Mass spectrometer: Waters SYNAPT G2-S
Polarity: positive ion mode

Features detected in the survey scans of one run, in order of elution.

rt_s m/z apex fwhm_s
76 237.087 5.4e3 21
81 338.086 1.2e5 22
81 218.139 4.8e4 17
81 152.034 4.5e4 13
81 221.092 3.5e4 13
81 153.041 3.3e4 17
81 175.087 2.7e4 22
81 162.055 2.3e4 17
81 110.061 1.4e4 26
81 128.071 1.2e4 38
81 140.082 1.1e4 12
81 185.092 9.9e3 22
81 136.015 9.8e3 22
81 134.061 9.7e3 17
81 307.064 9.0e3 22
81 204.085 8.9e3 21
81 208.099 8.7e3 17
81 169.061 8.2e3 17
81 256.080 6.7e3 29
81 121.065 6.5e3 12
81 173.092 6.4e3 17
81 214.108 6.1e3 17
81 287.072 5.7e3 26
85 177.103 6.7e5 12
85 276.144 1.1e5 17
85 155.082 5.5e4 12
85 142.087 4.3e4 17
85 140.071 4.2e4 17
85 258.133 3.3e4 17
85 198.075 3.3e4 17
85 438.196 2.8e4 17
85 230.139 2.2e4 17
85 149.071 2.1e4 17
85 160.097 2.0e4 17
85 212.103 1.7e4 17
85 456.206 1.5e4 17
85 294.154 1.3e4 21
85 333.115 8.7e3 38
85 316.137 7.1e3 21
85 125.024 6.0e3 24
85 273.094 5.9e3 24
85 293.114 5.9e3 21
85 261.089 5.5e3 33
90 289.089 2.0e4 21
90 313.139 2.0e4 33
90 290.134 1.6e4 21
90 162.022 1.2e4 16
90 310.129 1.2e4 17
90 312.116 1.1e4 16
90 328.090 6.6e3 12
90 272.123 6.0e3 16
93 166.073 3.1e5 12
93 275.110 2.4e5 17
93 150.092 8.4e4 17
93 262.165 6.2e4 17
93 297.107 1.6e4 29
93 265.129 1.3e4 21
93 333.147 8.0e3 12
97 239.100 1.8e5 12
97 112.076 7.8e4 12
97 399.125 5.1e4 12
97 354.128 1.5e4 16
97 175.108 1.5e4 12
97 129.103 5.6e3 43
102 285.155 3.1e5 14
102 382.076 2.6e5 14
102 245.150 1.0e5 17
102 311.123 9.6e4 18
102 247.129 7.1e4 21
102 182.081 5.0e4 17
102 118.087 2.8e4 12
102 154.050 2.6e4 26
102 282.144 2.2e4 14
102 230.102 1.8e4 26
102 167.082 1.6e4 25
102 161.108 1.2e4 14
102 165.055 1.1e4 17
102 301.139 9.9e3 38
102 167.071 7.0e3 21
102 327.116 6.7e3 25
105 127.040 1.9e6 13
105 254.102 1.0e5 14
105 283.139 7.8e4 33
105 281.149 6.7e4 18
105 212.091 2.5e4 18
105 199.021 2.2e4 26
105 189.087 1.6e4 21
105 310.176 1.2e4 18
105 162.022 1.0e4 18
105 272.112 7.8e3 26
105 200.092 6.9e3 26
105 213.088 6.2e3 18
105 230.048 5.4e3 17
110 297.145 6.8e6 14
110 192.102 2.5e5 18
110 158.082 9.6e4 23
110 255.134 8.9e4 23
110 210.112 6.8e4 18
110 194.118 3.6e4 18
110 126.092 3.0e4 18
110 283.128 2.9e4 23
110 164.071 2.7e4 18
110 172.097 2.7e4 18
110 181.097 2.7e4 18
110 126.055 2.4e4 18
110 253.116 2.4e4 34
110 156.102 2.3e4 34
110 264.123 2.0e4 18
110 169.097 1.9e4 34
110 122.060 1.8e4 22
110 315.155 1.5e4 18
110 121.029 1.4e4 30
110 323.160 1.4e4 30
110 163.087 1.3e4 25
110 256.118 1.3e4 26
110 211.144 1.3e4 30
110 200.128 1.1e4 34
110 271.129 1.1e4 26
110 220.061 1.1e4 53
110 114.067 1.0e4 25
110 171.065 7.7e3 30
110 215.139 6.1e3 30
110 182.118 5.8e3 21
110 179.118 5.6e3 30
110 238.070 5.1e3 23
114 206.045 1.3e6 18
114 178.050 3.5e5 18
114 202.108 2.7e5 22
114 279.134 1.8e5 14
114 184.097 1.6e5 18
114 287.160 9.9e4 22
114 242.100 6.1e4 18
114 132.045 4.2e4 25
114 124.076 2.5e4 27
114 243.134 2.2e4 18
114 199.144 1.6e4 30
114 309.143 1.3e4 25
114 225.123 1.3e4 34
114 207.113 1.1e4 30
114 244.118 1.1e4 30
114 152.107 1.0e4 39
114 257.150 8.7e3 35
114 268.117 7.9e3 48
114 294.181 7.5e3 22
114 320.159 6.2e3 43
119 229.154 7.8e4 25
119 190.086 6.8e4 17
119 188.072 4.2e4 13
119 201.123 2.9e4 17
119 226.108 2.8e4 17
119 311.160 2.3e4 22
119 224.128 2.2e4 17
119 146.060 2.1e4 25
119 132.102 1.7e4 22
119 123.044 1.6e4 52
119 277.118 1.5e4 13
119 227.139 1.4e4 25
119 204.068 1.3e4 17
119 229.118 1.2e4 35
119 189.124 1.1e4 43
119 223.144 9.4e3 13
119 325.139 9.1e3 25
119 339.067 8.9e3 34
119 205.097 8.7e3 22
119 180.113 8.2e3 39
119 139.087 8.0e3 25
119 154.087 7.9e3 52
119 234.077 7.0e3 39
119 222.112 6.8e3 30
119 138.092 6.6e3 44
119 179.082 5.5e3 39
119 249.123 5.5e3 34
123 190.050 3.6e5 22
123 144.045 1.0e5 25
123 172.040 7.9e4 27
123 265.118 6.0e4 22
123 235.108 4.2e4 18
123 213.123 2.8e4 18
123 152.071 2.6e4 18
123 247.108 2.4e4 18
123 178.086 2.4e4 27
123 313.139 2.1e4 27
123 150.056 1.9e4 18
123 110.061 1.8e4 13
123 183.113 1.6e4 18
123 197.092 1.5e4 22
123 130.050 1.2e4 30
123 211.108 1.0e4 22
123 181.086 8.6e3 22
123 259.111 8.6e3 18
123 164.037 8.0e3 27
123 382.110 7.6e3 22
123 174.056 6.6e3 44
123 223.108 5.5e3 30
127 162.055 1.3e6 13
127 209.128 9.2e4 16
127 210.112 4.6e4 16
127 120.081 3.4e4 36
127 206.118 2.2e4 18
127 134.061 1.3e4 16
127 217.097 6.1e3 30
132 239.139 2.1e5 25
132 134.097 1.7e5 18
132 263.139 1.6e5 13
132 208.097 1.1e5 18
132 236.092 7.8e4 18
132 197.129 7.1e4 18
132 116.071 5.7e4 30
132 179.070 3.3e4 18
132 180.102 3.1e4 18
132 137.060 2.4e4 18
132 351.104 2.3e4 27
132 231.112 2.1e4 13
132 317.119 1.6e4 18
132 180.066 1.6e4 30
132 121.065 1.3e4 22
132 283.165 1.3e4 30
132 164.107 1.3e4 27
132 341.170 1.2e4 22
132 220.097 1.0e4 34
132 122.026 8.6e3 34
132 143.073 8.1e3 34
132 153.091 5.5e3 48
132 245.128 5.5e3 43
136 118.066 1.2e5 18
136 166.086 4.1e4 34
136 255.132 4.0e4 23
136 164.071 3.8e4 18
136 130.066 3.4e4 18
136 245.093 2.5e4 25
136 177.055 2.5e4 18
136 203.082 2.5e4 14
136 227.070 2.4e4 34
136 263.102 2.3e4 18
136 175.087 1.9e4 27
136 136.076 1.1e4 52
136 327.141 1.0e4 22
136 387.162 9.4e3 27
136 339.155 8.6e3 39
136 373.128 8.1e3 25
141 319.126 3.7e5 18
141 279.133 2.4e5 18
141 237.123 1.3e5 18
141 251.138 9.8e4 18
141 148.112 7.7e4 18
141 192.102 6.4e4 18
141 261.123 3.1e4 18
141 146.097 2.5e4 18
141 195.100 2.4e4 23
141 207.138 2.1e4 23
141 301.117 1.9e4 25
141 162.092 1.6e4 43
141 148.076 1.0e4 25
141 302.195 9.9e3 23
141 175.148 7.7e3 30
141 147.117 7.3e3 56
141 272.093 6.9e3 30
145 234.149 2.4e5 18
145 433.111 8.7e4 25
145 425.177 3.6e4 56
145 181.097 2.7e4 21
145 270.077 2.7e4 39
145 197.117 2.2e4 13
145 131.050 1.9e4 30
145 343.136 1.6e4 30
145 131.086 1.3e4 35
145 149.096 1.2e4 69
145 216.139 1.2e4 25
145 311.146 1.2e4 43
145 179.107 1.0e4 13
145 441.172 1.0e4 18
145 173.132 9.4e3 13
145 309.131 8.7e3 48
145 165.091 8.5e3 48
145 191.143 8.0e3 21
145 305.149 7.0e3 26
145 170.096 6.9e3 25
145 145.102 6.1e3 60
150 428.188 1.1e6 13
150 226.144 2.8e5 13
150 180.102 1.5e5 16
150 208.097 6.0e4 16
150 109.102 4.8e4 13
150 151.112 2.3e4 16
150 170.081 2.2e4 21
150 123.117 2.0e4 16
150 253.154 1.8e4 26
150 194.081 1.6e4 21
150 135.045 1.5e4 26
150 147.044 1.4e4 47
150 283.115 1.3e4 16
150 107.086 7.8e3 48
150 263.089 6.6e3 35
150 137.097 6.2e3 39
150 262.106 6.0e3 48
154 366.154 6.1e5 13
154 188.074 1.9e5 13
154 190.123 9.1e4 13
154 174.092 4.2e4 18
154 249.110 3.5e4 18
154 329.155 2.4e4 18
154 267.120 1.5e4 48
154 255.121 1.5e4 26
154 265.104 1.4e4 18
154 191.107 1.2e4 35
154 269.135 1.1e4 34
154 204.102 9.9e3 39
154 429.207 9.6e3 35
154 167.106 8.1e3 26
154 439.156 6.9e3 30
154 325.124 5.9e3 39
154 288.125 5.5e3 25
157 130.066 9.4e5 16
157 182.129 5.8e5 13
157 319.126 3.4e5 16
157 297.144 1.3e5 16
157 239.139 4.4e4 21
157 331.134 4.3e4 34
157 192.103 3.9e4 16
157 279.134 2.4e4 16
157 423.162 2.0e4 16
157 211.094 2.0e4 21
157 139.075 1.9e4 30
157 225.110 1.9e4 21
157 265.155 1.7e4 16
157 160.076 1.5e4 21
157 103.055 1.1e4 43
157 207.100 1.0e4 34
157 328.210 9.4e3 21
157 401.177 5.6e3 39
157 193.086 5.4e3 48
162 447.091 8.9e5 13
162 196.095 1.2e5 18
162 252.121 7.4e4 18
162 341.120 3.7e4 16
162 371.131 3.0e4 18
162 307.115 2.0e4 18
162 280.116 1.8e4 18
162 251.125 1.8e4 30
162 470.076 1.7e4 17
162 223.095 1.2e4 34
162 274.108 1.0e4 48
162 109.065 8.0e3 39
162 238.144 7.1e3 25
162 215.070 6.7e3 22
162 309.181 5.6e3 47
166 238.105 3.1e5 14
166 273.076 6.3e4 51
166 355.172 5.4e4 17
166 440.188 5.2e4 22
166 285.076 4.8e4 17
166 198.113 2.7e4 26
166 206.080 2.6e4 17
166 207.065 2.0e4 21
166 176.107 2.0e4 17
166 357.152 2.0e4 21
166 195.100 2.0e4 17
166 293.042 1.6e4 17
166 193.122 8.1e3 26
166 163.112 8.0e3 44
166 123.081 6.8e3 17
166 251.089 6.5e3 21
166 237.110 6.0e3 35
166 326.103 5.3e3 39
171 271.060 8.2e5 26
171 178.087 1.1e5 17
171 239.126 7.7e4 21
171 132.081 5.9e4 17
171 150.092 5.9e4 17
171 399.162 2.7e4 17
171 297.167 1.7e4 17
171 369.151 1.6e4 25
171 223.131 1.5e4 17
171 477.101 1.5e4 39
171 427.192 1.3e4 25
171 224.092 1.1e4 21
171 301.070 1.1e4 26
171 131.050 9.7e3 22
171 181.122 9.1e3 21
171 283.151 6.0e3 21
175 208.095 4.3e5 17
175 248.126 2.1e4 17
175 282.131 1.4e4 33
175 359.167 1.4e4 39
175 399.126 1.4e4 17
175 239.089 1.1e4 26
175 349.123 9.8e3 16
175 427.156 8.5e3 30
180 255.065 1.1e6 16
180 335.022 2.3e5 12
180 239.139 1.3e5 21
180 134.097 1.1e5 25
180 305.111 8.4e4 35
180 267.138 7.0e4 16
180 277.047 5.9e4 12
180 373.146 4.4e4 12
180 149.060 3.1e4 21
180 121.065 1.6e4 16
180 107.050 1.6e4 21
180 250.144 1.6e4 21
